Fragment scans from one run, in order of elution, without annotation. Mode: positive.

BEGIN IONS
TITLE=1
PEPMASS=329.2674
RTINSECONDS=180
59.0638 11
81.0674 7
91.0561 6
98.9839 59
149.0275 12
162.9265 7
174.9927 22
176.9870 17
183.0632 9
199.1697 94
205.0851 13
250.9975 14
252.9975 40
255.1203 10
268.9526 8
270.1414 11
284.2892 8
311.1903 10
311.3145 100
312.2965 12
312.3147 5
313.1458 12
END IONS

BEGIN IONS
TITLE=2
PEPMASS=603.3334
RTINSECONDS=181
59.0619 4
183.0441 2
184.0742 1
228.9989 1
325.1266 2
325.2258 2
325.2615 1
325.2869 2
435.1675 11
439.2052 1
439.3380 3
440.3521 2
541.2147 2
543.2130 1
545.2758 2
562.2893 1
568.3768 1
585.4028 1
603.3315 100
END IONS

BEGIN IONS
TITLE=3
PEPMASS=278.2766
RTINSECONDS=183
98.9748 5
121.0269 4
149.0227 100
158.0121 16
205.0838 18
261.2434 4
END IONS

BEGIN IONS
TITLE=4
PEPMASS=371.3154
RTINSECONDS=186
57.0746 6
59.0633 52
129.0535 18
157.1012 9
228.1370 8
268.2830 5
268.9805 8
270.0962 5
287.1512 5
325.3144 15
325.3330 23
326.3329 100
326.3654 10
329.1293 5
329.2490 18
330.2391 5
330.2543 10
353.3004 6
353.3154 12
354.3057 25
354.3717 9
356.2074 5
END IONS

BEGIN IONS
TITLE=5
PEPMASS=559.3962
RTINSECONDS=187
59.0630 14
123.0875 1
201.1328 2
280.1118 3
281.1356 7
301.1441 2
411.2914 2
412.3096 3
412.3239 9
499.3151 2
499.3766 3
523.1862 1
524.4375 12
525.8877 3
559.3956 100
END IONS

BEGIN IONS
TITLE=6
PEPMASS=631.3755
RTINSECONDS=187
59.0620 5
95.0881 1
100.1087 1
101.1047 1
161.1368 2
185.0816 1
301.1386 2
301.1514 4
343.1814 1
353.2553 4
439.3388 1
442.3303 2
456.3604 1
511.2472 1
571.2250 4
571.3735 3
596.4018 6
596.4236 12
614.3097 2
614.3517 4
614.4741 2
631.3796 100
END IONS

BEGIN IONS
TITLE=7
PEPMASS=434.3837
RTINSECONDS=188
57.0360 3
75.0447 3
83.0875 2
111.1186 3
119.0726 3
131.0693 3
149.0818 5
167.0919 9
199.1570 2
307.3016 2
374.2376 3
381.3118 2
399.3248 46
417.3578 100
434.3856 39
END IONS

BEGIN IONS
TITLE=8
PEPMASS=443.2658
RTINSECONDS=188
309.2102 42
323.2258 100
324.2269 4
383.2475 26
443.2696 47
END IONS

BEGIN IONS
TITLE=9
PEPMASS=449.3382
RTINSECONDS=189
59.0622 38
104.9937 4
137.0223 1
266.9967 2
307.2424 2
307.2498 1
315.2291 4
356.0648 3
366.1438 2
367.2808 61
389.2331 2
389.2629 25
408.3351 1
431.3883 1
432.3608 2
449.3355 100
END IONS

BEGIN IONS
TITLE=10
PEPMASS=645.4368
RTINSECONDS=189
301.1406 100
367.2824 12
585.3979 3
645.4346 38
END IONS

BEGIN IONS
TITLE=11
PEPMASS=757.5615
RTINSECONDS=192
367.2792 4
413.2649 100
721.4797 2
END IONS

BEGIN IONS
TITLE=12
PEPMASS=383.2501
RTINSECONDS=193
301.1397 5
323.2266 100
324.2362 2
383.2523 29
END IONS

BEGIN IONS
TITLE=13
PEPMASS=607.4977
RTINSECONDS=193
301.1395 49
323.2268 100
329.2428 30
461.3191 2
607.4976 93
END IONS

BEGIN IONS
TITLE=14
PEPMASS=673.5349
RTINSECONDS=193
329.2434 100
367.2809 18
389.2633 5
400.2441 2
468.3835 3
484.3793 2
613.5070 13
638.4727 6
656.4890 2
673.5281 99
END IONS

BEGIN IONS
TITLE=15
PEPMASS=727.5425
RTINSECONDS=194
309.2092 11
323.2254 22
383.2481 6
443.2694 15
607.4960 31
667.5173 100
727.5405 18
END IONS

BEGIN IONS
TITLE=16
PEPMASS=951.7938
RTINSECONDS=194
309.2057 5
323.2275 9
383.2500 2
607.5005 22
635.4960 2
667.5215 100
673.5482 4
674.5029 3
891.7778 24
895.5386 2
934.5500 2
951.7889 43
END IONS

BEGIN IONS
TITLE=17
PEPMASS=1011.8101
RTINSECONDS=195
309.2134 5
329.2501 2
667.5059 42
667.5304 50
727.4769 13
727.4905 2
727.5168 3
727.5373 6
727.5720 6
929.7238 11
951.6630 9
951.7077 15
951.7394 25
951.7830 5
951.8396 6
952.4145 3
994.7604 5
1011.8158 100
END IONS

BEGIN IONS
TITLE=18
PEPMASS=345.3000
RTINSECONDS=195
57.0756 7
81.0738 4
85.1031 8
95.0884 7
97.1042 6
102.0904 4
104.9922 5
109.0944 5
123.1145 7
153.0689 6
155.0303 9
253.2545 35
271.1144 4
271.2648 13
285.1694 46
309.2595 4
327.2892 100
328.0108 3
328.0804 67
328.2153 16
328.2966 7
345.2971 60
END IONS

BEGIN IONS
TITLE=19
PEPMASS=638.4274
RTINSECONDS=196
59.0623 15
279.1624 1
302.1457 1
343.1488 1
353.1848 1
354.1879 1
411.3204 1
465.0082 1
523.4775 1
526.1802 2
526.2260 1
527.0193 1
582.2534 1
582.2858 3
585.4885 1
603.0844 1
621.3235 1
621.3727 1
638.4290 100
END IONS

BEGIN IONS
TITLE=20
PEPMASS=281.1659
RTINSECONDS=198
121.0284 4
122.0334 5
123.0336 4
149.0222 57
150.0261 80
151.0278 100
205.0844 3
206.0880 7
207.0906 19
239.1454 2
281.1626 20
END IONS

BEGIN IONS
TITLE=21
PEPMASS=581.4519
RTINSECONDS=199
59.0630 11
120.0866 2
301.1416 24
302.1436 25
302.1685 2
303.1387 7
303.1535 16
355.0865 2
363.1708 3
503.4156 1
521.1462 4
521.2026 3
521.2462 4
521.2784 2
564.2754 3
581.4535 100
END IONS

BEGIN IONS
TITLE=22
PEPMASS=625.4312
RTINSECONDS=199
59.0605 6
102.1322 8
103.0829 6
149.0180 4
223.0489 2
255.1082 5
335.1706 8
339.2911 5
347.2823 24
509.1908 25
521.2171 17
521.2284 10
563.2097 28
565.2468 23
565.2668 25
565.3046 16
565.3488 4
607.3994 7
608.3616 4
625.4266 100
END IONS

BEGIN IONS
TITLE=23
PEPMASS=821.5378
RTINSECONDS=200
219.1772 4
294.1107 5
400.1584 2
413.2655 5
430.2788 23
431.2808 29
431.3345 3
456.2198 4
506.1825 6
506.2025 8
562.2606 14
562.2923 3
586.3459 10
618.3187 37
659.2888 2
674.3629 5
674.3860 10
730.4340 5
804.4587 3
804.4944 6
804.5352 23
821.5438 100
END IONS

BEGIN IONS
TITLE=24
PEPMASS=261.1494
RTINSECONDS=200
54.9871 4
88.1139 8
98.9757 100
99.9818 35
107.0819 6
139.9970 18
141.0046 28
141.0386 30
158.9924 27
159.0292 43
159.9767 11
159.9962 11
160.0052 28
160.0358 25
174.1147 11
184.0908 4
201.0650 60
202.1134 28
219.0566 17
244.1970 9
261.1527 33
END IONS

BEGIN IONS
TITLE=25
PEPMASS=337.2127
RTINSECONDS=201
59.0632 100
201.0483 3
279.0944 5
320.3004 6
337.2129 55
END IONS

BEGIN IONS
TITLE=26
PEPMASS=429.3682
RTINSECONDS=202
59.0626 65
88.1108 4
102.1237 2
295.1923 1
301.1316 1
369.1231 2
380.3248 5
394.3541 1
411.3498 2
412.3533 2
412.3721 2
429.3648 100
END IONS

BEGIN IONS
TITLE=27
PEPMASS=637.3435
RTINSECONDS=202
165.0288 11
297.1311 4
337.0161 4
337.0338 6
353.1843 40
393.0817 10
525.1619 6
525.2206 18
581.2809 100
628.9550 4
635.3161 4
635.3538 4
END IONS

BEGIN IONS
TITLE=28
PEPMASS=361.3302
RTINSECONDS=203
59.0632 4
75.0477 3
93.0538 3
97.0990 3
105.0344 9
106.0364 6
111.1174 5
163.0732 46
164.0795 35
240.9915 23
278.1126 7
287.1886 6
301.1416 100
301.2046 4
302.1458 20
303.1858 7
326.2762 7
326.3006 6
344.1526 11
344.2600 5
344.2888 9
344.3155 26
END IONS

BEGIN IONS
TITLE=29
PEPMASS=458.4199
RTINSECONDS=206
59.0637 7
88.1134 73
265.2242 3
286.1686 4
315.1932 2
349.3104 2
359.2928 3
366.4059 6
377.3052 4
391.3533 5
397.2993 4
398.3024 15
405.3286 3
409.3362 5
417.2657 3
423.3228 7
423.3729 6
423.3916 3
441.3160 17
441.3471 12
441.3869 8
458.4162 100
END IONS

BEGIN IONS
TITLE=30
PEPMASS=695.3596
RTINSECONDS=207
59.0626 3
184.0776 1
413.2581 1
415.2744 2
580.5394 48
613.2702 1
637.3093 1
651.2770 1
678.5415 1
695.3686 100
END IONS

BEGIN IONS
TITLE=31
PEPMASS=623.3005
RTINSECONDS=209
59.0620 6
88.1130 1
184.0795 1
328.0790 2
345.2288 1
365.2920 1
459.2455 1
561.2416 1
563.2161 5
563.3149 1
563.3636 3
563.4167 2
565.4709 1
606.4792 1
623.3033 100
END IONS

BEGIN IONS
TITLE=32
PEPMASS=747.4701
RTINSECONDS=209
163.1111 3
177.0867 3
184.0733 15
248.1028 5
276.0906 9
365.3056 4
382.1389 7
438.2030 13
456.2217 7
506.1895 50
544.2596 4
562.2505 48
600.3157 6
618.3145 100
623.2253 6
674.3735 39
687.5441 4
703.4134 3
729.4846 7
729.5203 4
729.5511 4
730.4451 24
END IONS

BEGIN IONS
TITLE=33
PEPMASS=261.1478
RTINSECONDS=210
54.9888 12
57.0717 6
59.0638 5
98.9770 100
99.9802 28
105.0689 8
140.0064 29
140.9979 5
141.0088 10
158.9932 59
159.0352 23
159.9976 10
160.0356 38
201.0588 6
226.1768 24
END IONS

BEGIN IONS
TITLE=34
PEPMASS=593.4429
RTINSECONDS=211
89.0617 3
117.0938 1
133.0866 4
175.0982 1
177.1105 3
199.1262 1
221.1415 3
265.1630 2
310.2004 1
341.3416 1
397.2469 1
450.2852 1
450.7844 1
458.7946 3
533.2736 1
540.9048 1
561.4549 1
576.3599 2
584.9288 14
585.4326 6
591.5533 1
593.4413 100
END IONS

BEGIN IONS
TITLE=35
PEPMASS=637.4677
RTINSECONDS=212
59.0659 2
89.0605 2
133.0860 5
337.0359 5
341.3552 2
385.3807 3
393.0869 4
449.1397 3
469.1226 6
487.9172 2
515.2529 2
515.2832 2
517.3224 21
522.4568 2
525.1793 9
542.0550 3
577.3216 3
577.3446 7
577.3845 3
581.2432 34
628.9437 5
637.4636 100
END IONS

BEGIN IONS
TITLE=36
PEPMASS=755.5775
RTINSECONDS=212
219.1684 4
365.1267 3
365.1464 6
365.2653 2
365.3042 17
413.2668 100
414.2642 2
738.5308 3
755.5794 30
END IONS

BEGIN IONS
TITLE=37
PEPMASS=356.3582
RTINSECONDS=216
57.0731 3
59.0629 63
88.1135 2
95.0844 4
135.1160 4
161.0931 11
227.1240 9
239.1496 2
249.1880 11
255.1292 3
296.2035 4
296.3011 3
298.3025 9
298.3149 6
303.2953 3
307.2557 6
321.2386 3
338.3099 3
338.3424 9
339.2152 2
339.3281 100
356.3557 100
END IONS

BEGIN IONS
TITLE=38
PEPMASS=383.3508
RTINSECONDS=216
67.0557 9
81.0711 4
95.0870 3
107.0852 3
109.1019 61
127.1105 15
129.0702 3
133.1031 3
149.1309 3
157.0997 4
159.1175 3
183.1172 3
225.1629 3
239.2387 8
301.1419 100
323.2263 4
365.3249 22
365.3485 10
END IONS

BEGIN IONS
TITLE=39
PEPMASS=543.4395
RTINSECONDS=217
59.0641 13
129.1051 3
153.0629 8
153.1373 8
225.0059 4
226.0051 3
254.0359 3
349.2431 3
382.2922 4
389.2242 3
437.2639 10
439.2419 3
481.2571 3
483.2509 6
483.2808 7
483.3141 14
508.3409 9
508.4510 3
526.3483 4
526.3994 3
526.4122 3
543.4365 100
END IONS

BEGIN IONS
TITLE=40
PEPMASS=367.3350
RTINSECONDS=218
81.0698 2
88.1132 43
89.1165 13
95.0853 2
105.0686 2
117.0681 2
123.1120 2
131.0833 2
133.0998 3
145.0999 5
147.1147 3
159.1158 6
161.1346 2
173.1308 2
185.1318 2
199.1495 2
213.1667 3
227.1801 2
255.2108 3
280.0991 2
322.3079 3
367.3353 100
END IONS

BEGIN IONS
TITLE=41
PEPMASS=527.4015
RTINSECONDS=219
71.0868 2
89.0606 4
133.0858 7
177.1126 3
221.1359 4
243.1596 3
249.1071 5
297.3170 4
301.1436 3
341.3379 5
381.2863 3
384.2464 3
459.2739 2
467.2772 3
478.3708 3
510.3572 3
510.4210 4
510.4513 2
518.8894 27
518.9211 3
519.3917 3
527.4031 100
END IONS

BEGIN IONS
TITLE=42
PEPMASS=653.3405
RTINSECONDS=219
181.0275 2
298.1255 2
329.0922 5
352.9954 2
369.1824 37
409.0715 4
413.2764 5
447.1448 3
447.1763 7
465.1187 3
524.2006 8
538.4843 3
541.1534 16
541.1755 2
579.2693 3
580.2683 17
597.2209 49
597.2880 4
621.3244 2
635.3201 5
636.3298 100
END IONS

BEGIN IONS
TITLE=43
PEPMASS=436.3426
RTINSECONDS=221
71.0878 1
113.1324 2
149.0228 42
167.0339 9
195.1190 1
261.0449 2
261.1507 4
279.1559 8
353.2092 3
365.3277 2
376.2925 1
377.1267 6
391.2845 51
395.1103 1
401.3433 4
418.3618 1
419.2368 2
419.3336 2
419.3706 9
436.3429 100
END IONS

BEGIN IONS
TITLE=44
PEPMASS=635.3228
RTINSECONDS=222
163.1105 2
215.1449 1
219.1725 5
223.0548 1
241.1989 1
271.2003 1
279.1149 2
335.1728 1
361.1013 1
411.0740 1
467.1377 8
523.2036 16
549.2468 1
562.3874 1
575.3857 1
579.2656 22
579.3146 1
635.3257 100
END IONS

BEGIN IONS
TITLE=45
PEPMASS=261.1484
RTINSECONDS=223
59.0635 7
98.9762 100
99.9782 23
140.0010 20
140.9987 3
141.0102 20
158.9945 7
159.0282 14
159.9940 6
160.0308 26
179.0864 12
201.0602 10
219.0560 3
219.0853 3
219.1135 14
220.0630 14
220.0871 3
244.1159 7
244.1534 7
END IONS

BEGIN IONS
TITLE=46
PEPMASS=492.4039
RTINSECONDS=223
60.0828 3
101.1048 2
102.1273 100
149.0222 4
175.1129 2
307.1074 4
307.1230 4
363.1738 25
419.2309 15
419.2663 2
475.3050 33
475.3476 5
492.4048 75
END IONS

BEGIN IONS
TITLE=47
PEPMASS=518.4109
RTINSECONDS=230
157.0846 2
159.0644 51
171.1007 3
213.1116 2
245.1376 11
265.2537 5
313.2743 29
341.2690 2
381.2996 98
441.3212 35
458.3115 2
460.3516 2
475.3114 4
483.3676 100
501.3625 26
END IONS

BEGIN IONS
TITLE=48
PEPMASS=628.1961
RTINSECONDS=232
207.0319 7
223.0630 25
241.0737 3
266.9984 21
281.0507 19
297.0829 8
341.0184 18
355.0707 90
371.1019 100
389.1129 3
429.0898 17
445.1206 30
593.1573 9
611.1702 6
628.1962 68
END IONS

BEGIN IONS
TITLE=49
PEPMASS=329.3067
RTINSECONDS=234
91.0557 3
98.9840 17
149.0253 5
174.9929 6
176.9881 3
205.0881 3
239.2374 6
250.9988 4
252.9870 2
253.0020 6
270.1464 3
294.2527 2
294.2888 3
311.2950 22
312.1611 2
312.3268 100
313.1455 5
END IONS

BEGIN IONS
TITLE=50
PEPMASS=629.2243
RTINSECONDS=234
207.0317 7
208.0327 4
223.0635 25
224.0637 15
266.9977 20
267.9991 13
281.0511 16
282.0522 14
297.0824 6
298.0838 6
341.0188 13
342.0183 16
355.0705 61
356.0712 86
371.1015 65
372.1028 100
429.0884 7
430.0897 18
445.1214 11
446.1212 34
594.1588 14
612.1716 9
END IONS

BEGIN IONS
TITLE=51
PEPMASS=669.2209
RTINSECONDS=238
59.0630 14
219.1739 11
279.0925 4
279.1733 1
301.1442 1
391.3067 1
391.3241 1
413.2617 4
414.2976 1
554.4971 1
571.4777 1
596.3557 1
596.3782 3
609.3417 1
615.5147 1
634.4676 1
651.4595 1
652.3514 1
652.4418 1
652.4774 3
667.1245 1
669.2228 100
END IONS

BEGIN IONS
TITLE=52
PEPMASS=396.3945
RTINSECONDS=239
59.0624 100
88.1135 4
107.0782 2
118.0426 3
118.0814 5
172.0385 9
284.1747 6
295.1945 5
333.9615 3
338.3347 5
378.3369 6
379.2201 2
379.3054 5
379.3284 9
379.3499 6
396.3972 100
END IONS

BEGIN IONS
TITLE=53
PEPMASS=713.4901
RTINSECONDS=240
163.1100 7
198.0744 1
219.1739 11
323.1426 1
323.1888 1
410.1694 2
413.2641 2
416.1326 2
416.1550 2
435.3385 2
472.2041 11
528.2720 27
540.0007 2
540.0272 1
584.3457 2
602.0256 2
640.4113 2
696.4041 1
696.4367 1
696.4745 2
696.5109 4
713.4918 100
END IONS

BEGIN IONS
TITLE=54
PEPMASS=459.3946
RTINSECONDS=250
59.0630 54
69.0463 54
88.1130 100
89.1152 22
149.0230 5
301.1418 74
376.1993 5
382.3310 4
391.2786 6
392.3196 5
392.3726 10
399.3157 41
406.3719 7
410.3411 6
410.3737 4
417.1629 10
424.3940 8
424.4353 6
441.2544 4
441.3667 4
442.3387 22
442.3802 13
END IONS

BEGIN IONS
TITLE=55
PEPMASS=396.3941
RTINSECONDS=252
59.0625 92
88.1137 5
118.1196 4
123.0832 3
130.0815 2
165.1638 4
177.1645 4
195.1218 2
379.3435 7
379.3673 8
396.3934 100
END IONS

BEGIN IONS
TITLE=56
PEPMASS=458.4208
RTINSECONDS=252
88.1115 52
135.1159 7
173.0352 7
174.0448 4
177.0960 6
203.2104 4
335.3004 4
367.3287 4
398.2730 4
398.2885 7
398.3046 28
405.3805 7
409.3240 11
409.3774 11
423.3593 30
423.3965 17
440.3581 5
441.3146 9
441.3413 14
441.3799 12
441.4015 16
458.4201 100
END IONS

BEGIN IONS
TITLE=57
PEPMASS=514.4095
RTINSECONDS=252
57.0773 6
59.0614 6
97.0614 3
113.0599 7
125.0291 3
133.0878 8
163.0736 7
171.0328 12
181.0870 3
209.0891 4
227.0893 7
291.1672 11
413.2691 19
413.2831 3
441.3079 10
447.3832 3
465.4121 5
479.3672 17
479.4319 11
497.3774 26
497.4124 16
514.4153 100
END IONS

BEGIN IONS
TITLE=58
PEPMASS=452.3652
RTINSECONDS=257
59.0616 3
89.0576 2
123.0823 1
133.0881 4
149.0213 4
167.9972 1
174.1441 2
174.1527 3
177.1071 3
239.1492 13
351.2531 10
367.3054 1
406.3962 1
411.3078 6
417.2917 7
417.3304 3
417.3416 3
417.3813 1
434.3614 3
435.3412 3
435.3687 16
452.3713 100
END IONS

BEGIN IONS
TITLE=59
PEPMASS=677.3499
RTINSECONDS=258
59.0629 9
100.1090 2
101.1070 9
339.3232 4
339.3414 4
544.1661 6
579.5184 21
579.5425 4
579.5527 6
615.1487 8
616.1643 4
617.1796 100
617.3000 8
END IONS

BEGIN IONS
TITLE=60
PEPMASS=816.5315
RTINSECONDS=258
59.0660 8
184.0752 66
257.1805 8
307.2743 6
341.3085 49
341.3307 10
392.2891 12
413.2623 18
414.2592 11
517.3841 32
519.4022 12
642.3916 18
657.4965 22
657.5294 9
675.5298 41
737.4603 19
756.5143 14
780.5211 34
780.5508 15
798.5381 100
798.5594 45
END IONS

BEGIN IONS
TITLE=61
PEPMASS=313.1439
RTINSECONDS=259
57.0706 2
59.0628 3
65.0401 3
91.0549 80
121.0281 4
149.0226 100
205.0885 29
239.0827 3
295.2322 4
296.1969 4
313.1447 50
END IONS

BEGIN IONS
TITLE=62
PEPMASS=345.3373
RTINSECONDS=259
59.0594 6
88.1120 6
98.9831 5
152.0658 6
153.0672 5
155.0296 11
174.9910 6
181.0181 13
196.9645 4
197.0756 9
234.0324 5
240.9468 5
244.1362 5
252.0492 8
262.9815 13
285.1657 46
303.1493 9
327.2534 13
328.0032 13
328.0808 100
328.2145 11
345.3332 27
END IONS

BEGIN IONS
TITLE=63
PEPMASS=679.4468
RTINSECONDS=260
59.0610 1
177.1095 1
335.1226 1
399.1424 2
455.2056 7
511.2633 10
564.5132 1
564.5287 2
567.2925 1
567.3181 2
567.3305 7
589.2947 1
617.3953 2
619.3011 6
619.3266 1
623.3550 3
623.3887 22
661.4574 2
662.4561 2
662.4760 3
679.4556 100
END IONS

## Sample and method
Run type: pooled QC
Method: QTOF positive mode
Project: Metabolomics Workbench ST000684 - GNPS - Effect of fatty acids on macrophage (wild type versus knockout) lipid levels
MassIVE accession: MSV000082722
